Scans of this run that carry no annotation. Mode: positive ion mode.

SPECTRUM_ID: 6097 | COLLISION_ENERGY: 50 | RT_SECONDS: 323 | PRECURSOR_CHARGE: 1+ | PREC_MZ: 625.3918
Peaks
(70.0651 100)
(213.1223 24)
(278.7110 19)
(486.3922 27)
$$$$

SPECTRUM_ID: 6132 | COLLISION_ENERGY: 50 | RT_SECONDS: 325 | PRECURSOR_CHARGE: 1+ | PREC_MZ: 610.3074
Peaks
(70.0651 34)
(93.8427 8)
(95.7316 7)
(121.0810 7)
(228.3986 55)
(228.4312 100)
(230.6785 8)
(391.3970 7)
$$$$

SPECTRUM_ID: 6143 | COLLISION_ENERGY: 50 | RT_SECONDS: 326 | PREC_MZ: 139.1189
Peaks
(47.0531 12)
(74.0866 17)
(92.1102 100)
$$$$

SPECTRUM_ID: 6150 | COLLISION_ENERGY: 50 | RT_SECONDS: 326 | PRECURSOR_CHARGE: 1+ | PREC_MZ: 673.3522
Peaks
(85.9693 4)
(86.5714 5)
(228.4173 100)
(228.4430 8)
(356.1581 7)
$$$$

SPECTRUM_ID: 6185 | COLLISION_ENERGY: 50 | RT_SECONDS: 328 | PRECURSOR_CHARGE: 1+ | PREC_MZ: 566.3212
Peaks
(69.8821 32)
(72.0805 85)
(85.9771 34)
(159.1129 100)
(160.0759 32)
(419.1382 36)
(554.5043 32)
$$$$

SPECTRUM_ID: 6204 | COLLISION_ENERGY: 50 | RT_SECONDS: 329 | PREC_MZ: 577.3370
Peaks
(70.0652 74)
(72.0809 77)
(81.9148 56)
(120.0809 83)
(208.7641 53)
(211.1441 100)
(228.1704 84)
(252.8975 56)
(268.2730 50)
$$$$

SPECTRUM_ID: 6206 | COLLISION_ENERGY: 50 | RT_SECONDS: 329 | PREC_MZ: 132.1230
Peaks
(44.0494 9)
(69.0698 15)
(86.0963 100)
$$$$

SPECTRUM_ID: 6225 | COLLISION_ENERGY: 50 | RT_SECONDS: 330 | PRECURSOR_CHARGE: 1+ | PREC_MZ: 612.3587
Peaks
(70.0650 56)
(72.0808 78)
(86.0966 100)
(87.0555 29)
(159.1131 93)
(228.2137 27)
(233.2344 25)
$$$$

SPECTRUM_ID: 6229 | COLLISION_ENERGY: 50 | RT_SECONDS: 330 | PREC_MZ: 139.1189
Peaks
(47.0531 11)
(74.0866 16)
(92.1101 100)
$$$$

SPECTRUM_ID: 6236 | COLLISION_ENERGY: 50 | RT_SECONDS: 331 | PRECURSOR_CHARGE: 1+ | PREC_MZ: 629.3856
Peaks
(70.0652 100)
(75.0317 30)
(75.0543 35)
(143.9041 34)
(197.1287 38)
$$$$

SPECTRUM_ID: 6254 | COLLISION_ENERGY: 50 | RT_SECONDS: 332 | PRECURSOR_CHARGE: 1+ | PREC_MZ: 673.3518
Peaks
(75.8994 94)
(223.2085 100)
(328.2621 89)
(669.0705 98)
$$$$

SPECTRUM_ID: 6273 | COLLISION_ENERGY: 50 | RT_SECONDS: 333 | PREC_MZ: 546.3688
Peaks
(70.0650 51)
(74.7055 25)
(86.0962 30)
(92.2432 23)
(100.3806 22)
(106.6259 22)
(116.0707 45)
(116.6276 24)
(228.3990 52)
(228.4298 100)
$$$$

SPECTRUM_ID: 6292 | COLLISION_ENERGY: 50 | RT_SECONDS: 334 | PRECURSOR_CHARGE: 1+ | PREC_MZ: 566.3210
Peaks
(70.0651 79)
(72.0807 100)
(135.8678 62)
(159.1144 61)
(506.5363 59)
$$$$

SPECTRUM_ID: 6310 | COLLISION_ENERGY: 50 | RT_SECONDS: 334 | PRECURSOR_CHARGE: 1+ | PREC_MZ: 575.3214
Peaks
(70.0652 95)
(116.0706 39)
(125.0710 31)
(209.1289 100)
(226.1564 63)
$$$$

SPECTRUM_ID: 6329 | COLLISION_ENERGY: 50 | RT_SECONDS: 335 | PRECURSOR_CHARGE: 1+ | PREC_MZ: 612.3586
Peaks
(70.0650 98)
(72.0806 100)
(159.1124 99)
(552.4276 52)
$$$$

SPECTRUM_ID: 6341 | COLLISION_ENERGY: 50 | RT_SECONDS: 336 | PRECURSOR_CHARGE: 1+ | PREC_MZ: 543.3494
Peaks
(70.0651 64)
(125.0712 52)
(209.1284 100)
(226.1553 96)
$$$$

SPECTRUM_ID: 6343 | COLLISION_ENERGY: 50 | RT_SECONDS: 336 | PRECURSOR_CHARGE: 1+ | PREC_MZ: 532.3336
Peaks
(70.0652 17)
(71.3385 11)
(72.0805 17)
(82.3364 11)
(94.6616 13)
(116.0704 17)
(120.6238 12)
(228.4230 100)
$$$$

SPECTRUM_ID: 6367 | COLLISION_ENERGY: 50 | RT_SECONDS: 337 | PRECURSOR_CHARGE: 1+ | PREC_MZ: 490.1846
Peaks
(70.0651 18)
(72.0807 19)
(92.0330 5)
(96.1605 5)
(99.7422 5)
(102.3847 5)
(136.2692 5)
(202.3976 5)
(228.4173 100)
$$$$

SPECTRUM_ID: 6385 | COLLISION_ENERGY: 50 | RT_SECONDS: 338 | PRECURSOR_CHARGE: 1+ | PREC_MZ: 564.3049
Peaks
(60.9408 71)
(70.0650 100)
(72.0808 87)
(94.0243 79)
(116.0215 72)
(116.0704 80)
$$$$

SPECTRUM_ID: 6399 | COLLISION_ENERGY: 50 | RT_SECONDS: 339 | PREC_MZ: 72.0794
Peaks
(55.0541 100)
(57.0573 15)
(72.0807 93)
$$$$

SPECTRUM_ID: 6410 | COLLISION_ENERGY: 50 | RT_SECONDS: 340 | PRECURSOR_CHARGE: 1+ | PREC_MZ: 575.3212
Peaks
(70.0649 55)
(198.0517 44)
(209.1299 82)
(226.1552 100)
$$$$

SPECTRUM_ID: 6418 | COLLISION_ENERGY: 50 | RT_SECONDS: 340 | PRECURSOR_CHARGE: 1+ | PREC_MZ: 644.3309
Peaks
(69.8942 48)
(72.0807 65)
(83.8658 49)
(86.0967 76)
(173.1292 100)
(203.7616 64)
(283.7488 50)
(331.9483 51)
(538.0930 48)
$$$$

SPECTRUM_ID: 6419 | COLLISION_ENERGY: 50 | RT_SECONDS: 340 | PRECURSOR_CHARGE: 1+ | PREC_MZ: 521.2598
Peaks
(86.0966 100)
(166.9451 30)
(274.8316 31)
(339.2833 31)
$$$$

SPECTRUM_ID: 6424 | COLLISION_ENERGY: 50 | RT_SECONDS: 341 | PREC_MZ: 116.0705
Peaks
(70.0650 100)
(116.0706 21)
$$$$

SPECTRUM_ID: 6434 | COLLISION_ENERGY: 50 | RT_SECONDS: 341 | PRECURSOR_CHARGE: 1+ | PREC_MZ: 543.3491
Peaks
(86.0603 86)
(98.0510 81)
(153.8322 100)
(202.1423 76)
$$$$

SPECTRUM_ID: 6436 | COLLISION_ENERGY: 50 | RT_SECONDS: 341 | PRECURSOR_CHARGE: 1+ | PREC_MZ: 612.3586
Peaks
(70.0650 16)
(73.4838 9)
(75.3021 8)
(85.4612 10)
(89.8670 9)
(123.2641 9)
(131.3447 11)
(159.3565 9)
(228.3943 13)
(228.4244 100)
$$$$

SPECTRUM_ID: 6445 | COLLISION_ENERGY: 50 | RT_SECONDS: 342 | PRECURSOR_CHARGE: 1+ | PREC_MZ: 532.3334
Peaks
(61.9454 43)
(64.0315 40)
(70.0652 100)
(72.0802 51)
(157.0061 50)
(218.9992 47)
(301.6810 39)
(461.9671 49)
$$$$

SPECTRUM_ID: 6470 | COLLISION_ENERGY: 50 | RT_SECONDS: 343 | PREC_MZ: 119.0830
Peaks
(58.0650 35)
(59.0685 47)
(59.0729 72)
(60.0762 100)
$$$$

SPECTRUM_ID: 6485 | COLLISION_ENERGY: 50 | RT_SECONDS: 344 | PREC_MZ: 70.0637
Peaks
(43.0542 1)
(68.0495 1)
(70.0650 100)
$$$$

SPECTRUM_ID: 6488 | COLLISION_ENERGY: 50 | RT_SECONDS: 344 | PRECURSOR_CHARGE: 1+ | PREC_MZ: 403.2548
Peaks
(56.0488 55)
(80.9837 47)
(86.0966 100)
(160.0332 56)
$$$$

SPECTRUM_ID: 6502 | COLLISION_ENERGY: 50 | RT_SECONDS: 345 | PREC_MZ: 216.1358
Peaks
(70.0650 100)
(71.0683 62)
(72.0807 4)
$$$$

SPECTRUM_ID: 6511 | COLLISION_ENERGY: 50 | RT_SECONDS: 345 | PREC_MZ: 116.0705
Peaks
(70.0650 100)
(116.0705 22)
$$$$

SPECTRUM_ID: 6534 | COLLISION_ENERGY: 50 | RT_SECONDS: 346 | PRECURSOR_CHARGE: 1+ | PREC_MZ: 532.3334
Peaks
(70.0651 80)
(99.0717 11)
(215.1401 15)
(228.3969 34)
(228.4289 100)
$$$$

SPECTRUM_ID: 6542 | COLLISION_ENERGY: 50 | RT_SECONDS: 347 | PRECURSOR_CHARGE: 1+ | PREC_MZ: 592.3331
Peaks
(70.0652 51)
(110.0706 19)
(118.3856 16)
(135.5306 17)
(228.3782 26)
(228.4239 100)
(228.4738 18)
(530.7125 23)
$$$$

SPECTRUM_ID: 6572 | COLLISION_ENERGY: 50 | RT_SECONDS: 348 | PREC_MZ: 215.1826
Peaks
(70.0651 100)
$$$$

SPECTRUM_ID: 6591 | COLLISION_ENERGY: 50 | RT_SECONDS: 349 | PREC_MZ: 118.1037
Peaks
(58.0650 44)
(59.0729 100)
$$$$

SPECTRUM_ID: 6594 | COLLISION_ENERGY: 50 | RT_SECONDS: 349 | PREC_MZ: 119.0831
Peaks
(58.0651 42)
(59.0685 44)
(59.0729 73)
(60.0762 100)
$$$$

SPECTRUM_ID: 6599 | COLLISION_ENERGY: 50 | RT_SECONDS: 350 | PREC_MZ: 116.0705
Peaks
(70.0650 100)
(116.0705 21)
$$$$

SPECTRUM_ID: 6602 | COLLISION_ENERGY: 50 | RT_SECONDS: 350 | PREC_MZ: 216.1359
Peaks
(70.0650 100)
(71.0683 58)
$$$$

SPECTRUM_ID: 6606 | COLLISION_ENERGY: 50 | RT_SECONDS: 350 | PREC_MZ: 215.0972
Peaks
(70.0650 100)
$$$$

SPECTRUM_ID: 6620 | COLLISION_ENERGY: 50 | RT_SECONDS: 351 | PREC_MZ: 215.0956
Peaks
(70.0651 100)
$$$$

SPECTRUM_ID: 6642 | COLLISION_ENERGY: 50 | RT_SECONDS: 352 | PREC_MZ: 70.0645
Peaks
(41.0385 1)
(43.0542 1)
(68.0494 1)
(70.0651 100)
$$$$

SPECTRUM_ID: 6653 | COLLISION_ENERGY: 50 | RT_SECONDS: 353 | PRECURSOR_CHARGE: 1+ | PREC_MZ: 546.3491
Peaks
(70.0650 100)
(73.1075 6)
(86.0968 11)
(215.1390 19)
$$$$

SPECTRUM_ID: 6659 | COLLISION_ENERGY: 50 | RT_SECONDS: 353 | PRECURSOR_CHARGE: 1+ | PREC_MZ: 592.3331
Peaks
(66.0324 30)
(70.0651 100)
(86.0965 34)
(86.9341 32)
(156.8045 29)
(172.1983 28)
(298.2391 30)
$$$$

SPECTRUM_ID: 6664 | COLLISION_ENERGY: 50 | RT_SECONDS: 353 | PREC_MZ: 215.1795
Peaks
(70.0650 100)
$$$$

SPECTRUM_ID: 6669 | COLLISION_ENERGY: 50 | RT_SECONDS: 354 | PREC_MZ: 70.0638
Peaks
(43.0541 1)
(68.0492 1)
(70.0650 100)
$$$$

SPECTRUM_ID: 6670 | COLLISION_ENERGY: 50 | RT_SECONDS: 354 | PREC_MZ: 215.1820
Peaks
(70.0650 100)
$$$$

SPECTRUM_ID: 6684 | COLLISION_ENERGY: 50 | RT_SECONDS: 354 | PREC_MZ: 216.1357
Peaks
(70.0650 100)
(71.0683 58)
$$$$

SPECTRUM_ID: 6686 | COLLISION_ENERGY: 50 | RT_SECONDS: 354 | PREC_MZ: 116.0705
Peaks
(70.0650 100)
(116.0705 21)
$$$$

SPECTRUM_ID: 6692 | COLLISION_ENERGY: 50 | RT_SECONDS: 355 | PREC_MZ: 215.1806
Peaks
(70.0650 100)
$$$$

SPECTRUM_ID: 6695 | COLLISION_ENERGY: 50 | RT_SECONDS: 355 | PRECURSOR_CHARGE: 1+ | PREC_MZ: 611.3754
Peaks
(65.5172 18)
(70.0652 94)
(173.5188 19)
(196.2661 19)
(204.3005 18)
(213.1236 26)
(228.4059 100)
(228.4362 31)
(275.4769 21)
(387.7709 21)
$$$$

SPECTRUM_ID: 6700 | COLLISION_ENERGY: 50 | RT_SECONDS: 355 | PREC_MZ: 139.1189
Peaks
(46.1098 6)
(47.0532 14)
(56.3256 6)
(62.5819 6)
(74.0866 14)
(92.1101 100)
$$$$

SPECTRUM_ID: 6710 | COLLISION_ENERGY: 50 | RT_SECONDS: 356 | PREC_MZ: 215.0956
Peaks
(70.0650 100)
$$$$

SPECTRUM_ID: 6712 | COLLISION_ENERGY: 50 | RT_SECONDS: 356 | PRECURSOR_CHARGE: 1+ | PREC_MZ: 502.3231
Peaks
(70.0651 43)
(72.0804 11)
(77.2726 8)
(112.4411 8)
(228.4171 100)
(255.6019 8)
(326.1753 9)
$$$$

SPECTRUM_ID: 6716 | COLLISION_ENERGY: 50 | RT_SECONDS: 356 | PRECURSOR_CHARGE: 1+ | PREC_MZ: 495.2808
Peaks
(53.7776 17)
(70.0652 52)
(87.4611 16)
(228.4010 82)
(228.4330 100)
$$$$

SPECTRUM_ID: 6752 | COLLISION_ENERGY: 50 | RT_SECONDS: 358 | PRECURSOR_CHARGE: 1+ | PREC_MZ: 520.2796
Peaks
(63.3385 10)
(70.0650 100)
(72.0811 10)
(215.1392 16)
(228.3356 10)
(228.3877 31)
(228.4343 37)
$$$$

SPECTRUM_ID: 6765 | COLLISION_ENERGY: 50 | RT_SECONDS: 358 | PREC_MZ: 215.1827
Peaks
(70.0650 100)
(72.0807 5)
$$$$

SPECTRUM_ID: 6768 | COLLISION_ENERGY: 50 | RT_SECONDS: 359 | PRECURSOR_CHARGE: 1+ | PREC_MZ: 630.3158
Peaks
(70.0650 46)
(76.8174 19)
(146.2921 21)
(173.1279 36)
(228.4045 100)
(228.4354 51)
(349.1047 22)
$$$$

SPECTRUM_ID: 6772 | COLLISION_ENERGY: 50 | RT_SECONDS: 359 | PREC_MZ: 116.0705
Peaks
(70.0650 100)
(116.0705 22)
$$$$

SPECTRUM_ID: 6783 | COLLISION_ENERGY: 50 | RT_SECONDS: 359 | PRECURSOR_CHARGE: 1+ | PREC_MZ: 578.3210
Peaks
(70.0651 100)
(247.1110 22)
(349.9480 6)
(427.9911 7)
$$$$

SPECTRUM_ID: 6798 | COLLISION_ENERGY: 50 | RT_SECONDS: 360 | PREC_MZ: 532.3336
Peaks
(60.1884 5)
(62.4520 5)
(70.0651 18)
(83.4881 5)
(125.3774 5)
(188.5664 5)
(207.7138 5)
(212.9495 5)
(222.3642 5)
(228.4174 100)
(465.2942 5)
$$$$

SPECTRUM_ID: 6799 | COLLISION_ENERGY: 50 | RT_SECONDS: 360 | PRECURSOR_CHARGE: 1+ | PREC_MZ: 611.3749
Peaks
(70.0652 93)
(213.1245 21)
(228.4009 88)
(228.4329 100)
$$$$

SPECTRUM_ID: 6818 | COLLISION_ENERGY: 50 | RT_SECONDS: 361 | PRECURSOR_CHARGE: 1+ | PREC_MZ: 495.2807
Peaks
(53.5322 11)
(70.0650 14)
(184.4964 11)
(228.4101 100)
(258.7158 10)
(489.7984 11)
$$$$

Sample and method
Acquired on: Thermo Orbitrap Exploris 240
Run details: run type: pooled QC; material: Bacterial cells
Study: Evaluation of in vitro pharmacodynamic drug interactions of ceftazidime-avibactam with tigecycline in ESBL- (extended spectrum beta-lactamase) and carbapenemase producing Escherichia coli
